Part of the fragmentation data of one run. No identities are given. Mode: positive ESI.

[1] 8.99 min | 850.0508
190.8926 9
208.8938 6
213.1597 7
245.9132 5
284.8945 7
296.9797 9
321.9201 6
323.1795 11
335.7094 7
339.9502 13
353.2621 9
359.9402 5
383.2509 7
431.9415 9
432.0046 7
450.0518 6
452.9485 7
472.9368 8
480.9921 6
485.6969 6
563.9832 7
564.9446 5
591.5759 9
612.5133 5
675.9187 5
675.9844 20
676.4238 6
676.9629 13
678.4394 7
807.8614 6
807.9092 12
808.0056 100
809.0089 26
810.0038 11
847.6126 5
850.0421 45

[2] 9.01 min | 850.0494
119.0884 7
175.9877 7
203.1104 6
236.9603 4
247.9305 5
249.1326 4
249.9146 4
257.9713 4
299.2924 5
316.9962 8
339.0068 4
347.9628 7
358.8221 4
370.9433 4
416.1183 6
431.9641 6
432.8341 6
463.3008 4
484.0385 5
486.9298 5
502.9101 4
508.3401 4
523.9306 5
543.9598 8
563.9758 4
565.9538 5
583.9838 8
635.9921 5
655.9790 4
686.3787 4
807.8342 7
807.9290 17
808.0005 100
808.2139 6
809.0029 21
850.0435 46

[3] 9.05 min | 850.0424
101.0604 9
164.9612 6
186.1135 8
194.0029 11
212.9179 7
236.9707 9
247.9073 8
247.9387 7
277.9622 7
299.9277 8
328.9482 8
336.1207 5
349.2555 6
440.0000 11
452.9012 8
461.0099 9
461.9818 5
469.9627 7
520.9342 8
551.3238 7
564.9756 5
565.9529 7
583.9776 5
629.2957 5
675.9899 13
676.9963 7
685.4397 12
686.4299 14
693.9753 10
696.0103 10
760.3833 5
807.8768 6
808.0008 100
808.0710 14
808.1160 6
809.0148 16

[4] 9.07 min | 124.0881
77.8177 2
124.0871 100

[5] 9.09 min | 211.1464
155.0798 4
195.0834 15
211.1429 100

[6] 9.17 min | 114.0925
114.0496 16
114.0936 100

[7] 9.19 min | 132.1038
86.0923 15
132.1034 100

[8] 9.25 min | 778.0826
90.9747 9
167.0047 12
223.0486 19
228.0406 16
232.9676 13
233.1741 10
236.9628 14
258.9190 11
268.9787 14
277.9333 10
281.0438 13
282.9772 14
288.9362 15
317.9370 14
319.1505 17
325.2272 15
327.9906 14
332.9658 16
402.9664 10
429.9468 21
449.9544 17
476.1414 13
512.2055 12
521.4004 10
521.9343 18
561.9537 14
661.1008 10
693.9085 10
693.9981 100
734.5246 19
735.9877 15
736.0550 25
737.0558 12
776.5132 9
776.5622 14
778.0889 72

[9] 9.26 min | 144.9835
103.9298 15
121.9667 70
144.9849 100

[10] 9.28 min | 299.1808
109.0313 98
182.0245 100
208.0309 59
297.1778 80

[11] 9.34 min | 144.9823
121.9677 48
144.9831 100

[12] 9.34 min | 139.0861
80.9564 5
108.0537 23
139.0874 100

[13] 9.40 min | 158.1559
145.6478 5
158.1551 100

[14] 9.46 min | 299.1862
121.0887 100
252.0406 16
293.9062 22

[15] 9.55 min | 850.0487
139.1141 13
163.9095 6
175.1295 8
223.0615 8
227.9252 9
228.9161 10
265.0311 5
267.2681 8
297.0817 11
320.9223 10
321.9034 8
339.9374 8
353.2790 5
355.0604 6
355.0918 5
359.9464 6
371.1109 13
374.0989 5
391.9457 7
431.9589 10
451.9425 6
524.9517 8
577.1219 7
583.9493 10
675.9673 15
677.8945 5
695.9245 10
706.2484 12
801.6384 7
806.5323 10
807.8474 6
808.0059 100
808.9576 9
809.0062 21
816.1992 6
847.5933 6

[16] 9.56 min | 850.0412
113.0596 7
117.0866 8
177.0561 7
197.1240 10
223.0665 9
225.0542 7
227.9231 7
245.9455 6
248.9152 10
269.9719 8
281.0421 9
291.9512 7
297.8946 9
299.9276 9
315.0976 8
355.0683 20
367.9766 8
371.1031 17
385.0305 7
426.8305 6
429.0594 6
445.1253 16
446.1184 9
451.9415 8
460.9799 7
503.9473 11
539.4195 6
543.9567 13
563.9312 10
565.0082 8
635.9926 7
655.9748 19
656.9589 11
734.8242 7
807.9927 100
808.9954 18

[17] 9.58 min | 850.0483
172.9897 11
175.1292 11
221.0817 10
223.9306 11
233.1209 8
246.9296 8
285.0042 11
297.9315 8
299.0510 15
300.0653 10
317.9478 10
319.9037 12
319.9352 17
326.9777 8
349.7730 7
350.9516 7
355.0605 11
355.0932 11
371.1136 17
419.0815 7
432.8656 9
445.1265 21
523.9526 7
543.9172 8
563.9351 8
563.9793 9
578.1221 10
656.0103 7
675.9863 12
808.0024 100
809.0087 34
809.0700 10
846.4999 10
847.5147 7
847.5694 10
850.0485 58

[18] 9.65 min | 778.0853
81.0696 30
120.0722 7
173.0808 17
205.1018 13
215.9725 14
218.2196 8
245.1413 14
270.2162 12
329.8945 18
335.0473 15
338.9264 12
359.0196 17
440.9612 18
458.0270 15
458.2886 8
493.1051 13
522.1486 13
541.9534 7
542.9813 15
549.8962 13
561.9203 19
564.1862 20
576.2839 14
579.9849 10
605.3848 14
609.6454 9
664.4677 10
673.4643 13
693.9949 100
696.4404 14
731.0023 7
735.9350 10
736.0317 8
736.0927 11
736.4893 17
776.2612 9

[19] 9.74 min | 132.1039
86.0996 29
113.0594 13
132.1019 100

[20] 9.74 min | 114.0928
93.4795 9
114.0919 100

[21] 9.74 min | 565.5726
99.0421 11
177.0155 10
177.0491 8
213.0776 13
223.1026 10
238.0789 10
270.9094 7
280.3505 8
281.2937 25
282.1812 13
282.2239 11
282.2763 100
283.2847 19
284.2766 16
284.3187 14
293.1916 10
299.3098 31
300.2896 11
300.3147 12
309.3347 38
310.2541 11
310.3102 77
311.2834 13
311.3147 24
327.3317 11
365.3492 7
368.3907 9
448.0696 8
507.1429 9
519.0208 9
519.5419 11
522.0944 7
549.4429 9
563.3947 10
563.4484 8
563.5630 13

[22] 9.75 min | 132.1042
86.1010 51
121.9678 18
132.1003 100

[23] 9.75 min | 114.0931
96.0816 11
114.0941 100

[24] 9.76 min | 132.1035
86.0963 32
96.0754 3
121.9664 9
132.1040 100

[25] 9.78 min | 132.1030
86.0942 12
93.0692 11
121.9604 13
132.1067 100

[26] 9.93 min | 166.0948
108.1438 2
120.0821 13
124.0870 26
125.0809 16
148.0882 8
149.0609 9
166.0972 100

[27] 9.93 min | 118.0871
80.9394 19
118.0894 100

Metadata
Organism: Staphylococcus hominis
MS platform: maXis
Run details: material: bacterial culture supernatant extract; extract: methanol; medium: Tryptic Soy Broth; setting: healthy human skin isolate
Study: Staphylococcus healthy skin isolates
